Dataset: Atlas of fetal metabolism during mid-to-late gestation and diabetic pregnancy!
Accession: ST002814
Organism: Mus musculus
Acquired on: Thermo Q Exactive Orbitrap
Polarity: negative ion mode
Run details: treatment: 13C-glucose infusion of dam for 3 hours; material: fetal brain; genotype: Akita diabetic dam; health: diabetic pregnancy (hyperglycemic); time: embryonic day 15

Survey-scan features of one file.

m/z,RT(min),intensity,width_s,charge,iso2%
107.5203,12.50,3.7e4,16,-,-
213.0627,12.50,3.5e4,16,-,-
129.5153,12.50,3.5e4,16,-,-
138.0326,12.50,3.4e4,13,-,-
161.5326,12.50,3.2e4,13,-,-
417.9908,12.50,3.2e4,16,-,-
184.8942,12.50,3.1e4,56,-,-
71.2366,12.50,3.0e4,16,-,-
75.5127,12.50,2.6e4,20,-,-
535.9935,12.50,2.6e4,29,-,-
362.0168,12.50,2.6e4,20,-,-
327.0839,12.50,2.5e4,20,-,-
220.1456,12.50,2.3e4,98,-,-
213.0769,12.50,2.1e4,195,-,-
94.9544,12.50,1.9e4,254,-,-
126.0543,12.50,1.7e4,62,-,-
156.1013,12.50,1.7e4,491,-,-
328.0460,12.50,1.6e4,20,-,-
80.2662,12.50,1.6e4,16,-,-
143.0109,12.50,1.5e4,461,-,-
685.0942,12.56,1.9e5,26,1,10
319.9035,12.56,1.4e5,20,-,-
284.0398,12.56,1.1e5,23,1,-
301.9939,12.56,9.0e4,23,-,-
358.0074,12.56,8.8e4,29,-,-
320.0978,12.56,8.7e4,17,-,-
701.0610,12.56,7.5e4,26,-,-
302.1109,12.56,6.8e4,19,-,-
423.0374,12.56,6.7e4,26,-,-
398.0373,12.56,5.8e4,20,-,-
302.0359,12.56,5.2e4,23,-,-
852.2155,12.56,4.5e4,16,-,-
362.0290,12.56,4.2e4,29,-,-
346.0569,12.56,4.1e4,23,-,-
687.0699,12.56,3.3e4,20,-,-
501.0147,12.56,3.2e4,23,-,-
874.1970,12.56,3.1e4,20,-,-
86.0227,12.56,3.1e4,23,-,-
196.0351,12.56,2.7e4,32,-,-
646.1457,12.56,2.6e4,13,-,-
521.5462,12.56,2.6e4,16,-,-
110.0193,12.56,2.4e4,16,-,-
446.0158,12.56,2.3e4,29,-,-
172.0235,12.56,2.3e4,20,-,-
359.0206,12.56,2.2e4,26,-,-
114.9564,12.56,2.0e4,323,-,-
533.1708,12.56,2.0e4,13,-,-
360.0412,12.56,1.8e4,23,-,-
236.1724,12.56,1.5e4,216,-,-
258.0604,12.56,1.5e4,16,-,-
191.0470,12.56,1.5e4,19,-,-
137.0228,12.56,1.4e4,281,-,-
343.0460,12.62,1.6e5,32,1,-
502.0108,12.62,1.4e5,26,-,-
342.0307,12.62,1.1e5,29,1,19
320.1395,12.62,7.0e4,20,-,-
319.9806,12.62,6.5e4,23,-,-
244.1650,12.62,3.0e4,26,-,-
184.9515,12.62,2.6e4,247,-,-
783.0669,12.62,2.2e4,20,-,-
729.0548,12.62,2.1e4,26,-,-
122.0312,12.62,1.6e4,327,-,-
132.9655,12.62,1.4e4,119,-,-
364.0245,12.67,2.7e5,36,1,-
707.0743,12.67,6.0e4,29,-,-
440.0060,12.67,5.8e4,32,-,-
306.1654,12.67,5.4e4,26,-,-
185.0263,12.67,3.6e4,124,-,-
95.0035,12.67,1.8e4,193,-,-
316.8890,12.67,1.6e4,23,-,-
320.1180,12.73,7.8e4,17,-,-
386.0065,12.73,5.6e4,20,-,-
364.0122,12.73,4.8e4,32,-,-
379.9993,12.73,4.0e4,36,-,-
461.9875,12.73,3.3e4,36,-,-
483.9836,12.73,2.5e4,13,-,-
365.0134,12.73,2.2e4,13,-,-
557.9753,12.73,1.8e4,13,-,-
523.9919,12.73,1.7e4,32,-,-
94.9914,12.78,1.4e5,112,-,-
182.9443,12.78,3.5e4,26,-,-
273.8820,12.78,3.5e4,36,-,-
182.9956,12.78,3.1e4,91,-,-
182.9788,12.78,2.8e4,57,-,-
379.9885,12.78,2.3e4,20,-,-
285.0365,12.78,2.0e4,20,-,-
385.9939,12.78,1.7e4,36,-,-
251.0610,12.78,1.7e4,17,-,-
291.0540,12.78,1.6e4,17,-,-
138.9859,12.78,1.5e4,226,-,-
195.9043,12.83,1.9e5,43,1,-
272.8821,12.83,1.7e5,40,-,-
192.9100,12.83,5.9e4,57,-,-
196.9017,12.83,5.0e4,40,-,-
494.1716,12.83,3.4e4,13,-,-
516.1543,12.83,3.3e4,13,-,-
112.9357,12.83,3.1e4,27,-,-
290.8926,12.83,3.1e4,36,-,-
411.0879,12.83,2.9e4,130,-,-
336.8969,12.83,2.5e4,124,-,-
